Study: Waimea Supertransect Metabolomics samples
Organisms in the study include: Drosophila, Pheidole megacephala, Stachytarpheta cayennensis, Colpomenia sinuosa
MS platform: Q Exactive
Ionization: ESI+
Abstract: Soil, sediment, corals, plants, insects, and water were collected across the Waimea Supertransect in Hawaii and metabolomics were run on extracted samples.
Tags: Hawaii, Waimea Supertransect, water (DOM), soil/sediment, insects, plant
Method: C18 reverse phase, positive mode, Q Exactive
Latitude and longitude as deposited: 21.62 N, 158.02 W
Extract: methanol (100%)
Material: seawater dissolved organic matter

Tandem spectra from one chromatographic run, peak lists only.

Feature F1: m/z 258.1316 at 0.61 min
104.1077 (8) 155.0680 (33) 171.0630 (100) 258.1315 (54)

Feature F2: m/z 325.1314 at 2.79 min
177.0550 (17) 189.0546 (16) 191.0710 (18) 215.0712 (18) 219.0660 (16) 261.1148 (17) 289.1092 (18) 289.1547 (18) 293.1138 (19) 307.0834 (21) 307.1253 (30) 307.1659 (22) 308.1879 (16) 325.1298 (100)

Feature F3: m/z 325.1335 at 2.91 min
86.0971 (20) 173.0966 (20) 175.0760 (21) 201.0918 (20) 219.0652 (27) 219.1022 (21) 229.0874 (19) 243.1013 (28) 247.0604 (21) 261.0764 (21) 261.1136 (19) 307.0866 (29) 307.1236 (38) 325.1311 (100)

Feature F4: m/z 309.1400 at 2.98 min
140.0706 (32) 175.0758 (18) 189.0906 (17) 203.0700 (21) 208.0976 (16) 231.0633 (17) 245.1170 (17) 249.0736 (18) 277.1212 (22) 291.0511 (16) 291.0914 (21) 291.1290 (29) 292.1200 (16) 309.1429 (100)

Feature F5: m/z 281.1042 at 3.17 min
147.0812 (35) 161.0603 (43) 161.0966 (54) 175.0753 (62) 175.1116 (49) 189.0910 (36) 203.0698 (44) 217.1222 (48) 221.0793 (65) 235.0955 (51) 245.1171 (55) 263.0942 (45) 263.1261 (66) 281.1022 (100)

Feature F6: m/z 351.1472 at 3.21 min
164.0709 (23) 169.0499 (17) 227.1074 (16) 245.1178 (18) 259.1069 (25) 273.1159 (18) 287.1302 (20) 301.1167 (21) 315.1243 (23) 319.0883 (19) 319.1269 (24) 333.1009 (22) 333.1388 (37) 351.1464 (100)

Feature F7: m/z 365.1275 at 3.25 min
231.0643 (23) 259.0986 (18) 273.0810 (18) 287.0558 (21) 287.0982 (19) 301.1105 (17) 301.1443 (20) 305.1111 (39) 315.0971 (20) 323.1230 (17) 333.1055 (39) 347.1167 (27) 347.1555 (26) 365.1254 (100)

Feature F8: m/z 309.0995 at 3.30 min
147.0444 (68) 175.0752 (48) 189.0553 (53) 189.0916 (50) 203.0700 (58) 203.1065 (60) 231.0655 (59) 231.1033 (53) 245.1178 (61) 249.0752 (60) 263.1272 (48) 291.0890 (53) 291.1248 (88) 309.0972 (100)

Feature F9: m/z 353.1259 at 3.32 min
159.0804 (38) 173.0966 (50) 187.0758 (36) 201.0903 (38) 229.1215 (36) 233.0805 (34) 247.0957 (37) 271.1329 (40) 289.1090 (48) 307.1193 (38) 317.1394 (44) 335.1133 (53) 335.1489 (48) 353.1224 (100)

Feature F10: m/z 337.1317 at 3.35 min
217.0504 (27) 217.0846 (28) 227.1075 (29) 231.1004 (46) 273.1131 (32) 277.1103 (27) 291.1266 (27) 301.1442 (31) 305.0720 (26) 305.1087 (33) 319.0827 (30) 319.1223 (57) 319.1577 (27) 337.1298 (100)

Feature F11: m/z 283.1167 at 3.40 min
135.0806 (52) 163.0755 (78) 177.0912 (79) 182.0838 (54) 191.0704 (50) 205.0862 (100) 205.1219 (50) 219.1380 (83) 223.0606 (57) 223.0951 (57) 239.1179 (83) 247.1329 (54) 265.1059 (64) 265.1425 (54)

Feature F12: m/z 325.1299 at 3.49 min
159.0806 (59) 173.0962 (55) 187.1118 (63) 201.0915 (63) 205.0856 (64) 219.0657 (100) 219.1010 (69) 233.0806 (59) 247.0965 (77) 261.1125 (55) 265.1080 (60) 307.1184 (68) 307.1543 (52) 325.1274 (95)

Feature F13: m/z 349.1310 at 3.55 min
89.0602 (29) 117.0550 (42) 211.1126 (18) 215.1062 (18) 243.1011 (24) 271.0627 (23) 285.1502 (21) 289.1100 (20) 303.1242 (20) 317.1102 (19) 331.0834 (19) 331.1207 (25) 331.1564 (33) 349.1290 (100)

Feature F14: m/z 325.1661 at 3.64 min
177.0914 (47) 187.1118 (47) 205.0859 (67) 215.1071 (47) 219.1015 (58) 229.0864 (52) 233.0801 (63) 233.1165 (54) 247.0961 (100) 247.1328 (50) 265.1094 (51) 307.1194 (57) 307.1560 (49) 325.1653 (54)

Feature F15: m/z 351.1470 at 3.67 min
187.1120 (23) 203.1062 (24) 213.0918 (24) 227.1067 (33) 231.1011 (35) 245.1148 (28) 273.1132 (34) 287.1293 (29) 301.1118 (24) 305.1399 (29) 319.1237 (36) 333.1342 (41) 333.1718 (31) 351.1433 (100)

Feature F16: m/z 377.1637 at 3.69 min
89.0604 (26) 140.0708 (50) 187.1125 (28) 206.0814 (25) 253.1227 (24) 299.1288 (27) 300.1219 (38) 313.1440 (29) 331.1562 (24) 345.1426 (37) 359.1123 (24) 359.1496 (44) 359.1869 (23) 377.1597 (100)

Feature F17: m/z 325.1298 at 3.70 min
107.0860 (69) 135.0807 (46) 149.0963 (87) 159.1170 (59) 179.1072 (49) 187.1120 (86) 205.0863 (52) 205.1225 (100) 217.1588 (48) 219.1016 (59) 233.0813 (47) 233.1173 (76) 247.0965 (72) 325.1262 (56)

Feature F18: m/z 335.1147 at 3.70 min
189.0910 (76) 203.1071 (75) 217.0858 (92) 231.1013 (81) 245.1162 (67) 259.0955 (69) 259.1337 (87) 273.1491 (71) 277.1086 (76) 291.1233 (71) 301.1438 (80) 305.1050 (79) 319.1181 (84) 319.1551 (100)

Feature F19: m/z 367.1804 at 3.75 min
201.0911 (57) 215.1067 (59) 229.0855 (58) 229.1221 (50) 247.0957 (51) 257.1179 (51) 271.1329 (60) 289.1080 (61) 289.1439 (65) 303.1240 (51) 307.1187 (52) 331.1547 (64) 349.1668 (63) 367.1765 (100)

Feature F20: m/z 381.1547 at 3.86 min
99.0447 (30) 173.0964 (32) 187.1120 (29) 201.0911 (31) 215.1071 (42) 229.1221 (33) 243.1019 (42) 257.1172 (37) 285.1127 (39) 303.1233 (49) 349.1303 (38) 363.1429 (38) 363.1830 (35) 381.1534 (100)

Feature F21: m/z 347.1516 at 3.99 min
159.0811 (24) 199.1128 (25) 227.1067 (28) 241.1224 (31) 269.0815 (21) 269.1173 (28) 283.1339 (23) 287.1292 (25) 301.1443 (20) 311.1650 (20) 315.1263 (19) 329.1390 (41) 329.1763 (44) 347.1492 (100)

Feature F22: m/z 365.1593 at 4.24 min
107.0860 (34) 227.1074 (45) 241.1230 (41) 245.1172 (38) 259.1333 (37) 273.1129 (41) 287.1286 (53) 301.1805 (35) 305.1387 (38) 315.1232 (35) 333.1343 (47) 347.1490 (37) 347.1862 (51) 365.1584 (100)

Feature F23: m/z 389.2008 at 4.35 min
107.0861 (28) 119.0857 (34) 131.0495 (58) 135.0808 (28) 137.0602 (30) 139.0757 (28) 151.0759 (27) 191.0709 (37) 329.1426 (27) 353.1752 (27) 357.1329 (35) 371.1428 (31) 371.1898 (48) 389.1968 (100)

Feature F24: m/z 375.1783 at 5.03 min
95.0862 (24) 131.0493 (38) 133.1014 (29) 217.1225 (30) 241.1226 (29) 283.1340 (29) 297.1855 (26) 315.1594 (38) 325.1440 (28) 343.1537 (35) 343.1917 (54) 357.1690 (33) 357.2072 (36) 375.1790 (100)

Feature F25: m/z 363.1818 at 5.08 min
93.0704 (34) 107.0861 (34) 215.1070 (33) 225.1283 (34) 229.1225 (32) 243.1384 (36) 271.1331 (34) 285.1486 (36) 285.1853 (36) 289.1439 (61) 303.1595 (43) 331.1537 (45) 331.1909 (32) 363.1790 (100)

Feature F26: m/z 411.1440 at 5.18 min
93.0702 (7) 105.0702 (7) 107.0857 (7) 109.1013 (7) 119.0852 (7) 121.1012 (6) 133.1008 (8) 145.1011 (6) 159.1168 (6) 187.1115 (6) 199.1112 (8) 263.0875 (7) 379.1144 (13) 411.1386 (100)

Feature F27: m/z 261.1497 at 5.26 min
131.0859 (23) 145.1016 (24) 159.1174 (28) 163.1120 (34) 173.0965 (34) 173.1327 (46) 183.1171 (29) 187.1118 (33) 201.0910 (57) 201.1278 (86) 229.1224 (37) 243.1388 (26) 243.1763 (21) 261.1514 (100)
